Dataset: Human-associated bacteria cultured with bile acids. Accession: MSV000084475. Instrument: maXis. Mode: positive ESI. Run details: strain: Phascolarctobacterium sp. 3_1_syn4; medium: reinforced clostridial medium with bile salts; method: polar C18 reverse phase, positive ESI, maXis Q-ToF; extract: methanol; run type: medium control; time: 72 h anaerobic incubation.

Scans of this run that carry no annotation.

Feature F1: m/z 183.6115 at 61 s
	110.0724 / 999
	119.0496 / 205
	86.0980 / 187
	93.0463 / 124
	136.0768 / 121
	83.0618 / 103
	91.0556 / 82
	116.0723 / 74
	111.0766 / 61
	138.0681 / 44

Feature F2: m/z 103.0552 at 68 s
	77.0394 / 999
	103.0553 / 463
	95.0503 / 323
	78.0427 / 56
	76.0325 / 38
	96.0513 / 29

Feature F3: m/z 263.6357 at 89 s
	110.0723 / 999
	86.0974 / 664
	84.0460 / 447
	227.1146 / 439
	132.1017 / 186
	141.0673 / 108
	244.1694 / 102
	156.0788 / 95
	197.1261 / 69
	111.0754 / 68

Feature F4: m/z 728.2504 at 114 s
	262.1038 / 999
	444.2411 / 733
	147.0778 / 670
	728.2552 / 431
	130.0523 / 403
	501.2722 / 343
	548.7131 / 269
	679.2580 / 263
	630.7664 / 258
	245.0751 / 247

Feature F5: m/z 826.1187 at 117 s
	622.0283 / 999
	188.0715 / 429
	623.0303 / 141
	205.0985 / 111
	189.0744 / 68
	624.0284 / 21
	206.1010 / 21

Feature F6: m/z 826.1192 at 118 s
	622.0294 / 999
	188.0710 / 424
	205.0983 / 143
	623.0326 / 120
	624.0344 / 52
	189.0755 / 39
	540.0056 / 32
	206.1017 / 20

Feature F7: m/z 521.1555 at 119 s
	146.0287 / 999
	217.0647 / 432
	241.0812 / 174
	102.0561 / 152
	148.0644 / 127
	245.0623 / 118
	215.1387 / 101
	130.0512 / 97
	259.0928 / 89
	188.0692 / 75

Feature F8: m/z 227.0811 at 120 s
	116.0715 / 999
	86.0975 / 661
	136.0782 / 119
	127.0902 / 104
	119.0499 / 97
	129.1009 / 94
	123.0451 / 93
	84.0454 / 84
	125.0710 / 77
	115.0905 / 67

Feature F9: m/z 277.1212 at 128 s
	120.0818 / 999
	86.0981 / 411
	91.0553 / 393
	112.0229 / 365
	100.0229 / 346
	84.0833 / 322
	130.0662 / 318
	130.0324 / 240
	146.0262 / 234
	129.1008 / 203

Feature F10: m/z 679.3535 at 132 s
	244.1293 / 999
	436.2307 / 947
	679.3469 / 918
	323.1502 / 771
	408.2401 / 763
	266.1276 / 627
	249.1000 / 407
	155.0938 / 375
	110.0731 / 369
	409.2452 / 312

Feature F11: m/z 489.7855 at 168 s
	229.1552 / 999
	340.1621 / 692
	326.2078 / 548
	173.1286 / 467
	226.1192 / 402
	453.2446 / 275
	86.0976 / 204
	327.2115 / 124
	230.1607 / 105
	243.1088 / 96

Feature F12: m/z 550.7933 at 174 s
	230.1147 / 999
	337.2243 / 399
	365.2192 / 247
	136.0766 / 223
	235.1456 / 165
	213.0883 / 120
	183.1510 / 119
	252.1348 / 112
	231.1176 / 111
	217.1353 / 104

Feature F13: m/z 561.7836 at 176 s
	136.0775 / 999
	235.1442 / 630
	217.1337 / 563
	430.7185 / 299
	245.1288 / 218
	263.1400 / 180
	431.2211 / 144
	230.1151 / 125
	236.1508 / 114
	120.0826 / 101

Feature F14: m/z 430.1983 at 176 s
	380.6650 / 999
	310.1607 / 579
	430.1966 / 462
	381.1671 / 449
	86.0975 / 262
	316.1431 / 235
	310.6624 / 145
	120.0855 / 110
	330.1418 / 95
	380.1690 / 88

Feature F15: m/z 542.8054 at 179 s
	263.1391 / 999
	229.1569 / 606
	360.1904 / 598
	212.1047 / 547
	244.1320 / 447
	215.1386 / 442
	120.0796 / 425
	230.1188 / 342
	518.2206 / 326
	397.2470 / 296

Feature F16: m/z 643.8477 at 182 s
	344.1806 / 999
	583.3240 / 725
	227.1041 / 722
	342.1809 / 394
	455.2615 / 321
	584.3256 / 313
	345.1852 / 291
	199.1087 / 259
	86.0987 / 191
	307.1680 / 163

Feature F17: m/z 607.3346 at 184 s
	230.1144 / 999
	337.2247 / 232
	365.2197 / 178
	213.1602 / 139
	86.0975 / 114
	183.1489 / 106
	594.3268 / 90
	136.0762 / 90
	252.1343 / 84
	217.1338 / 82

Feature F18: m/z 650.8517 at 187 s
	230.1147 / 999
	201.1241 / 300
	300.1931 / 295
	365.2197 / 227
	594.3243 / 197
	337.2256 / 178
	609.3344 / 153
	366.2238 / 146
	231.1171 / 138
	244.1279 / 103

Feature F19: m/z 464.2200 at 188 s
	407.6768 / 999
	464.2179 / 696
	408.1765 / 377
	358.1439 / 130
	136.0770 / 125
	408.6785 / 106
	86.0973 / 97
	120.0834 / 70
	305.1144 / 70
	409.1828 / 56

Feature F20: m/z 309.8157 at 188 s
	86.0975 / 999
	136.0757 / 637
	98.0609 / 162
	223.0957 / 139
	308.1032 / 125
	293.1114 / 117
	241.0376 / 115
	110.0595 / 113
	276.1132 / 107
	308.1327 / 105

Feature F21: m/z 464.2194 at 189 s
	407.6766 / 999
	408.1795 / 613
	358.1474 / 396
	86.0984 / 386
	464.2198 / 250
	408.6843 / 162
	399.1617 / 108
	186.0955 / 83
	409.1742 / 83
	359.1680 / 79

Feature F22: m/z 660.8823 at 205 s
	344.1815 / 999
	227.1020 / 450
	583.3215 / 331
	296.1977 / 239
	345.1861 / 195
	197.1281 / 179
	199.1087 / 162
	229.1183 / 138
	295.1894 / 137
	228.1070 / 118

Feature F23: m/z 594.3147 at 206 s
	245.1142 / 999
	583.3254 / 431
	342.1806 / 204
	455.2696 / 186
	120.0831 / 171
	86.0974 / 162
	472.2916 / 162
	246.1207 / 152
	148.0639 / 128
	84.0469 / 99

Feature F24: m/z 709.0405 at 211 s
	200.1405 / 999
	633.3250 / 533
	632.9954 / 434
	86.0975 / 375
	228.1353 / 354
	633.6631 / 344
	141.1001 / 291
	155.1212 / 263
	634.3255 / 257
	635.0039 / 224

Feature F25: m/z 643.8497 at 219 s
	344.1844 / 999
	583.3248 / 731
	227.1029 / 581
	455.2681 / 331
	213.1572 / 256
	456.2657 / 252
	342.1858 / 246
	584.3293 / 235
	345.1819 / 198
	199.1159 / 192

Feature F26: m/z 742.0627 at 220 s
	200.1404 / 999
	666.3561 / 304
	667.0146 / 207
	228.1324 / 194
	666.0111 / 165
	201.1440 / 152
	666.6887 / 135
	668.0306 / 124
	183.1120 / 97
	90.9788 / 90

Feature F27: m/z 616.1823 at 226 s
	616.1782 / 999
	557.1682 / 360
	575.0637 / 118
	426.7405 / 116
	112.0870 / 111
	369.1505 / 101
	296.1018 / 94
	391.9798 / 92
	524.3094 / 92
	365.1898 / 90

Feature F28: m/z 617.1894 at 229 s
	540.0073 / 999
	557.1593 / 984
	477.9903 / 628
	475.9953 / 530
	457.9832 / 383
	413.9753 / 355
	455.9837 / 325
	120.0811 / 303
	393.9756 / 263
	558.0199 / 242

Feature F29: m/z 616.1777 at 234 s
	616.1737 / 999
	477.9945 / 328
	540.0148 / 206
	558.1679 / 181
	557.1725 / 172
	120.0823 / 124
	351.9529 / 104
	308.8890 / 102
	251.1647 / 91
	584.3303 / 91

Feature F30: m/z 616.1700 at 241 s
	616.1747 / 999
	557.1598 / 369
	558.1801 / 201
	413.9720 / 148
	377.0475 / 99
	402.2529 / 94
	120.0818 / 92
	264.1327 / 88
	287.0492 / 80
	486.0977 / 80

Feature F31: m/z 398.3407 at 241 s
	398.3450 / 999
	216.9216 / 129
	209.0628 / 123
	178.9321 / 95
	240.9007 / 95
	255.0924 / 89
	101.0269 / 80
	199.0244 / 80
	115.0501 / 78
	396.3289 / 72

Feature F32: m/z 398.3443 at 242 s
	398.3417 / 999
	338.8005 / 166
	271.1037 / 125
	346.1052 / 123
	197.1416 / 119
	206.1873 / 91
	263.9527 / 89
	234.9551 / 87
	292.9558 / 87
	249.9059 / 84

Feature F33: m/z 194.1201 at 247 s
	135.0447 / 999
	107.0507 / 362
	136.0486 / 144
	108.0547 / 95
	194.1169 / 70
	118.9231 / 62
	132.9287 / 60
	159.1132 / 60
	97.9906 / 58
	124.0044 / 51

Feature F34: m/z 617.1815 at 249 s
	540.0082 / 999
	558.0168 / 821
	557.1606 / 781
	477.9841 / 433
	617.1830 / 365
	558.1722 / 267
	267.9470 / 250
	455.9912 / 241
	333.9517 / 190
	415.9699 / 180

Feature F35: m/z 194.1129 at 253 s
	135.0457 / 999
	107.0507 / 390
	118.9222 / 139
	136.0490 / 94
	97.9916 / 83
	150.8934 / 67
	76.9271 / 61
	91.0564 / 61
	135.0905 / 61
	86.9770 / 60

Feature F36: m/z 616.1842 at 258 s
	616.1775 / 999
	557.1699 / 382
	558.1708 / 268
	573.1616 / 226
	572.1618 / 188
	315.1755 / 125
	555.1733 / 119
	406.8533 / 107
	559.1865 / 103
	158.9662 / 89

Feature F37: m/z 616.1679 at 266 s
	616.1758 / 999
	557.1652 / 544
	558.1682 / 201
	455.9946 / 107
	573.1647 / 91
	314.9464 / 87
	395.6976 / 83
	540.0096 / 82
	556.0851 / 79
	475.7406 / 75

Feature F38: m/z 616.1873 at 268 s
	558.1729 / 999
	557.1619 / 935
	540.0062 / 430
	614.1555 / 404
	332.9376 / 399
	572.1505 / 361
	386.9168 / 271
	559.1655 / 271
	361.1547 / 266
	140.9803 / 255

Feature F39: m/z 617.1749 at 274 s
	540.0044 / 999
	557.1624 / 958
	617.1825 / 721
	413.9743 / 575
	558.1628 / 534
	558.0206 / 520
	477.9879 / 418
	393.9717 / 374
	475.9928 / 333
	415.9776 / 239

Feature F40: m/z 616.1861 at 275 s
	616.1783 / 999
	557.1628 / 578
	558.1563 / 187
	555.1571 / 152
	539.9998 / 148
	477.9861 / 136
	614.1794 / 115
	558.0186 / 100
	572.1451 / 99
	254.7125 / 95

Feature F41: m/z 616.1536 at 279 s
	557.1664 / 999
	558.1688 / 402
	541.8930 / 284
	572.1514 / 254
	614.1950 / 254
	206.9729 / 233
	396.8647 / 220
	325.1362 / 207
	338.8693 / 199
	129.1004 / 195

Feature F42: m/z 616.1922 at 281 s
	557.1641 / 999
	558.1651 / 446
	80.9504 / 304
	415.9752 / 231
	499.1598 / 222
	614.1742 / 203
	572.1499 / 197
	573.1475 / 191
	412.4681 / 164
	81.0451 / 158

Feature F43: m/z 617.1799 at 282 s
	540.0073 / 999
	557.1619 / 748
	617.1792 / 638
	558.1704 / 538
	558.0142 / 441
	413.9790 / 254
	455.9933 / 232
	331.9571 / 207
	477.9933 / 198
	614.1805 / 174

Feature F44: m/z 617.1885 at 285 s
	617.1841 / 999
	540.0106 / 937
	557.1734 / 920
	558.1710 / 377
	477.9794 / 370
	331.9534 / 364
	475.9948 / 352
	558.0143 / 305
	333.9461 / 273
	393.9730 / 241

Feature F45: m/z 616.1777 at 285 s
	616.1761 / 999
	557.1506 / 315
	558.1675 / 224
	614.1665 / 192
	477.9980 / 116
	559.1772 / 116
	555.1671 / 103
	572.1436 / 97
	573.1482 / 94
	301.0872 / 84

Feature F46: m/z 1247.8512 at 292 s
	431.2780 / 999
	839.5637 / 559
	840.5685 / 276
	432.2807 / 268
	841.5698 / 84
	449.2876 / 58
	373.2758 / 41
	433.2850 / 32
	855.5286 / 23
	426.3231 / 20

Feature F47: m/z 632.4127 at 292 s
	355.2634 / 999
	356.2683 / 259
	465.2528 / 225
	373.2740 / 212
	447.2419 / 167
	431.2794 / 161
	448.2440 / 70
	483.2622 / 67
	374.2749 / 56
	466.2568 / 49

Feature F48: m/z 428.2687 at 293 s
	355.2635 / 999
	356.2675 / 298
	245.1534 / 62
	357.2726 / 59
	373.2750 / 55
	411.2222 / 52
	213.1622 / 34
	319.2427 / 31
	199.1481 / 31
	337.2517 / 30

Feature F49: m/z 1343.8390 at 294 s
	839.5638 / 999
	840.5678 / 544
	431.2775 / 390
	841.5698 / 169
	432.2807 / 70
	842.5690 / 23
	449.2896 / 21

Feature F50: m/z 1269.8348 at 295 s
	861.5462 / 999
	862.5479 / 570
	453.2594 / 198
	863.5495 / 159
	454.2623 / 49
	864.5521 / 34
	880.5569 / 32
	857.5312 / 29
	879.5510 / 29
	856.5345 / 29

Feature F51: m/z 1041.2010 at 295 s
	632.4114 / 999
	855.5305 / 973
	632.9120 / 938
	373.2704 / 660
	355.2635 / 601
	633.4197 / 458
	633.9156 / 379
	856.5382 / 339
	374.2779 / 321
	818.5927 / 260

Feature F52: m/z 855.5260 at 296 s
	855.5328 / 999
	465.2519 / 504
	447.2436 / 427
	453.2553 / 184
	431.2734 / 165
	651.8798 / 150
	448.2485 / 143
	483.2661 / 121
	651.3727 / 95
	466.2592 / 76

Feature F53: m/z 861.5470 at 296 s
	453.2574 / 999
	454.2628 / 402
	431.2796 / 243
	455.2657 / 159
	356.2664 / 152
	355.2663 / 130
	861.5536 / 122
	373.2738 / 113
	589.2308 / 103
	432.2976 / 82

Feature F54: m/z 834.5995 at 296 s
	431.2768 / 999
	355.2622 / 144
	373.2748 / 105
	432.2812 / 100
	449.2888 / 59
	356.2689 / 31
	374.2751 / 28
	426.3245 / 24

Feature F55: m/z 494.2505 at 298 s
	465.2517 / 999
	447.2411 / 662
	448.2490 / 329
	453.2522 / 268
	466.2637 / 253
	429.2268 / 181
	411.2220 / 162
	431.2815 / 144
	483.2620 / 123
	322.0954 / 109

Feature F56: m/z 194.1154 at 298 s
	135.0451 / 999
	107.0513 / 299
	194.1174 / 146
	136.0473 / 130
	77.0393 / 67
	107.0903 / 64
	149.1087 / 61
	108.0561 / 57
	136.1019 / 57
	98.0644 / 54

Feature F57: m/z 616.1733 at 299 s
	616.1771 / 999
	557.1694 / 798
	558.1594 / 309
	555.1605 / 125
	453.2636 / 122
	614.1583 / 111
	484.8434 / 104
	475.9925 / 98
	171.0731 / 94
	460.8605 / 93

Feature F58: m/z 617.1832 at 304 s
	617.1779 / 999
	540.0092 / 674
	557.1625 / 292
	477.9947 / 247
	558.1676 / 213
	475.9995 / 172
	354.9369 / 158
	289.9383 / 144
	614.1910 / 139
	278.9120 / 132

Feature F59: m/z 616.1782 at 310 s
	616.1767 / 999
	557.1619 / 428
	558.1653 / 288
	498.1556 / 106
	614.1760 / 95
	559.1702 / 51
	573.1553 / 41
	540.0068 / 37
	572.1523 / 36
	455.9950 / 27

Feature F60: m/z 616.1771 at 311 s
	616.1775 / 999
	557.1640 / 782
	558.1645 / 286
	614.1791 / 96
	555.1569 / 47
	572.1527 / 42
	559.1744 / 41
	498.1520 / 39
	499.1530 / 35
	554.1387 / 34

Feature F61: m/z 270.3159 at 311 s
	270.3185 / 999
	186.2219 / 806
	206.9267 / 163
	160.9240 / 141
	176.0506 / 127
	121.1057 / 108
	122.0963 / 99
	224.1726 / 97
	189.1269 / 94
	204.9489 / 90

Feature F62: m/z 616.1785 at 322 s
	616.1765 / 999
	557.1622 / 470
	558.1682 / 223
	614.1771 / 100
	572.1517 / 53
	499.1589 / 21
	559.1710 / 20
	556.1734 / 20
	560.1377 / 19
	554.1526 / 17

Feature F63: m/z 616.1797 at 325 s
	616.1774 / 999
	557.1639 / 692
	558.1683 / 273
	614.1750 / 101
	498.1505 / 60
	572.1457 / 60
	555.1673 / 57
	559.1669 / 44
	477.9970 / 19
	556.1694 / 17

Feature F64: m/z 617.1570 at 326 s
	557.1641 / 999
	614.1801 / 404
	558.1635 / 366
	615.1808 / 355
	540.0018 / 236
	572.1547 / 117
	573.1627 / 92
	506.1351 / 78
	424.8448 / 74
	140.0719 / 60

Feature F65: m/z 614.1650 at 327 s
	557.1649 / 999
	558.1682 / 398
	572.1575 / 151
	555.1776 / 124
	544.1494 / 67
	556.1711 / 66
	559.1664 / 66
	573.1664 / 52
	498.1471 / 45
	437.1914 / 44

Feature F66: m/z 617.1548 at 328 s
	557.1629 / 999
	614.1793 / 437
	558.1699 / 310
	615.1793 / 286
	572.1481 / 154
	555.1671 / 107
	475.9966 / 81
	559.1755 / 77
	90.9775 / 74
	540.0032 / 72

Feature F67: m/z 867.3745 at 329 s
	453.1671 / 999
	454.1714 / 403
	455.1711 / 285
	437.1922 / 95
	158.9682 / 72
	80.9490 / 66
	346.1170 / 65
	408.8836 / 50
	723.1981 / 49
	326.9061 / 42

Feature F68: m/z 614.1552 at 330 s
	557.1613 / 999
	558.1636 / 286
	555.1680 / 84
	559.1699 / 77
	572.1581 / 48
	498.1470 / 47
	556.1685 / 41
	573.1559 / 39
	437.1888 / 34
	216.9232 / 32

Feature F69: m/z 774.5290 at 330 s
	437.1932 / 999
	438.1970 / 500
	226.9791 / 145
	197.1400 / 124
	592.7659 / 119
	200.9494 / 116
	329.1816 / 116
	211.0336 / 106
	401.0754 / 104
	734.7611 / 104

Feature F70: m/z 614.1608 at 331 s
	557.1614 / 999
	558.1691 / 328
	572.1475 / 149
	614.1595 / 104
	555.1694 / 85
	437.1925 / 61
	559.1620 / 55
	556.1655 / 41
	573.1443 / 35
	498.1342 / 33

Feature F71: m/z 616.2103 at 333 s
	557.1646 / 999
	558.1652 / 539
	614.1729 / 205
	572.1484 / 180
	555.1727 / 162
	559.1735 / 111
	543.1401 / 86
	573.1503 / 62
	498.1508 / 57
	262.9102 / 56

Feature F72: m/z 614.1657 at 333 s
	557.1661 / 999
	558.1688 / 265
	572.1531 / 111
	555.1703 / 103
	498.1458 / 92
	437.1916 / 52
	573.1568 / 47
	543.1402 / 46
	559.1731 / 35
	499.1550 / 33

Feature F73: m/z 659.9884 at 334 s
	616.1750 / 999
	617.1774 / 655
	557.1566 / 167
	437.1849 / 141
	558.1627 / 122
	438.2074 / 112
	619.1738 / 88
	540.1628 / 78
	574.1664 / 77
	522.2471 / 69

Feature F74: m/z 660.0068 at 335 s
	616.1753 / 999
	617.1819 / 579
	557.1645 / 323
	437.1935 / 245
	558.1587 / 128
	618.1738 / 98
	404.9210 / 80
	572.1730 / 76
	454.9814 / 62
	517.1285 / 62

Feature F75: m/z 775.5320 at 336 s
	437.1924 / 999
	438.1997 / 243
	226.9524 / 116
	158.9639 / 83
	157.0819 / 77
	86.0982 / 74
	516.8098 / 72
	201.1325 / 64
	121.0656 / 63
	484.7992 / 63

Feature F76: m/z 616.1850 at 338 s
	616.1766 / 999
	557.1649 / 556
	558.1660 / 197
	614.1783 / 119
	559.1686 / 70
	498.1461 / 63
	572.1530 / 62
	555.1706 / 42
	573.1556 / 33
	540.0087 / 30

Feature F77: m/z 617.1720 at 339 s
	557.1644 / 999
	617.1801 / 786
	558.1690 / 417
	540.0075 / 208
	477.9926 / 124
	572.1549 / 105
	393.9782 / 98
	614.1689 / 95
	559.1693 / 81
	615.1685 / 68

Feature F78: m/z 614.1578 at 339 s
	557.1624 / 999
	558.1642 / 385
	572.1442 / 273
	614.1651 / 150
	554.1451 / 90
	499.1614 / 83
	555.1743 / 71
	559.1616 / 66
	573.1562 / 63
	544.1532 / 62

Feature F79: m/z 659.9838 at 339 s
	616.1770 / 999
	617.1825 / 697
	618.1868 / 116
	346.8918 / 109
	558.1728 / 93
	634.1865 / 82
	364.9297 / 80
	158.9810 / 75
	338.9960 / 72
	454.8482 / 65

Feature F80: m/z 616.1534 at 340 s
	557.1652 / 999
	558.1698 / 356
	614.1750 / 145
	572.1526 / 139
	559.1614 / 74
	555.1724 / 73
	498.1495 / 61
	573.1585 / 57
	554.1410 / 43
	457.9856 / 36

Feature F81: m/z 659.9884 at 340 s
	616.1784 / 999
	617.1776 / 582
	557.1588 / 242
	632.1671 / 227
	437.1948 / 160
	618.1909 / 150
	558.1584 / 128
	614.1489 / 93
	422.8514 / 81
	437.2626 / 75

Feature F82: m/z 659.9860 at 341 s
	616.1751 / 999
	617.1774 / 491
	557.1621 / 342
	618.1801 / 155
	558.1603 / 117
	528.1680 / 86
	617.3606 / 80
	437.1992 / 72
	614.1496 / 72
	157.0465 / 65

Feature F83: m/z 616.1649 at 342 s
	557.1661 / 999
	558.1636 / 384
	614.1752 / 154
	498.1539 / 141
	559.1655 / 107
	555.1661 / 90
	572.1480 / 78
	573.1505 / 67
	586.1628 / 58
	554.1376 / 43

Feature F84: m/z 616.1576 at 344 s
	557.1689 / 999
	614.1628 / 739
	572.1533 / 574
	558.1671 / 246
	304.9153 / 156
	543.1475 / 130
	559.1744 / 116
	226.9554 / 98
	586.1602 / 91
	586.8248 / 91

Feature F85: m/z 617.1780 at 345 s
	557.1656 / 999
	617.1809 / 844
	558.1691 / 526
	540.0069 / 243
	614.1777 / 167
	615.1839 / 120
	559.1693 / 118
	572.1462 / 109
	477.9895 / 85
	573.1516 / 79

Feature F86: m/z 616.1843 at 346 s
	616.1775 / 999
	557.1626 / 466
	558.1647 / 211
	614.1796 / 90
	572.1512 / 71
	498.1565 / 53
	555.1699 / 36
	559.1733 / 36
	557.2247 / 28
	540.0009 / 24

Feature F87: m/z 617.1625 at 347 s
	557.1623 / 999
	558.1659 / 319
	540.0082 / 169
	614.1846 / 135
	572.1455 / 104
	558.0170 / 84
	615.1750 / 84
	555.1747 / 70
	559.1727 / 58
	393.9728 / 57

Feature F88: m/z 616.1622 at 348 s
	557.1616 / 999
	558.1609 / 352
	614.1852 / 206
	555.1666 / 131
	573.1542 / 90
	572.1534 / 89
	498.1536 / 67
	528.1665 / 55
	601.1687 / 47
	558.1112 / 39

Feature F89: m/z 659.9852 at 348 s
	616.1781 / 999
	617.1812 / 481
	557.1614 / 146
	634.1777 / 108
	543.1409 / 87
	618.1704 / 70
	529.1535 / 57
	558.1908 / 54
	274.9243 / 52
	619.0042 / 52

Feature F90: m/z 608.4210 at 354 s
	357.2802 / 999
	449.2574 / 280
	358.2829 / 270
	467.2678 / 141
	431.2464 / 125
	450.2619 / 70
	412.2737 / 67
	359.2871 / 59
	432.2509 / 52
	403.2713 / 51

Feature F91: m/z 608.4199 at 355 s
	357.2792 / 999
	358.2842 / 308
	449.2600 / 225
	431.2431 / 159
	450.2674 / 98
	467.2672 / 92
	339.2674 / 57
	247.1696 / 47
	403.2667 / 46
	189.1604 / 36

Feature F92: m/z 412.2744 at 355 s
	357.2784 / 999
	243.2096 / 168
	358.2848 / 165
	229.1935 / 152
	247.1686 / 150
	181.1216 / 132
	395.2274 / 114
	275.2081 / 114
	215.1788 / 94
	221.1528 / 94

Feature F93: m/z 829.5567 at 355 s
	437.2645 / 999
	829.5594 / 290
	438.2690 / 276
	437.1957 / 251
	415.2849 / 153
	438.2019 / 75
	455.2832 / 50
	825.5385 / 42
	439.2733 / 40
	433.2928 / 39

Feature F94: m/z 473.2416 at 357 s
	415.2809 / 999
	449.2575 / 500
	416.2814 / 335
	431.2420 / 264
	413.2346 / 230
	437.2653 / 172
	433.2965 / 157
	140.0693 / 118
	80.9485 / 89
	82.9454 / 79

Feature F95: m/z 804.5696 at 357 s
	415.2821 / 999
	416.2856 / 194
	433.2919 / 159
	434.2949 / 35
	608.4188 / 30
	357.2793 / 29
	417.2890 / 22
	608.9230 / 21

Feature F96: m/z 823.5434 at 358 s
	823.5417 / 999
	437.2658 / 302
	437.1971 / 293
	627.3964 / 233
	431.2588 / 190
	627.8964 / 183
	449.2558 / 180
	415.2821 / 97
	357.2742 / 91
	432.2631 / 85

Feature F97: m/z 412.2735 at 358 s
	357.2786 / 999
	358.2817 / 145
	339.2704 / 118
	221.1503 / 82
	395.2306 / 73
	215.1812 / 69
	275.2001 / 67
	321.2577 / 50
	247.1699 / 49
	193.1225 / 49

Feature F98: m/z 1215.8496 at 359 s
	823.5378 / 999
	824.5424 / 507
	829.5566 / 476
	437.2653 / 225
	825.5496 / 168
	830.5604 / 126
	826.5447 / 39
	431.2611 / 28
	438.2688 / 26

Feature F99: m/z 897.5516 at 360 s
	851.5369 / 999
	852.5451 / 462
	853.5455 / 287
	437.2667 / 277
	505.2529 / 177
	438.2654 / 142
	573.2352 / 104
	501.2661 / 83
	439.2164 / 81
	502.2642 / 81

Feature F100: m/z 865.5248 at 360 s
	473.2436 / 999
	474.2443 / 329
	475.2369 / 254
	437.2608 / 244
	438.2718 / 123
	476.2455 / 94
	82.9453 / 71
	541.2281 / 64
	562.7628 / 63
	473.1912 / 51
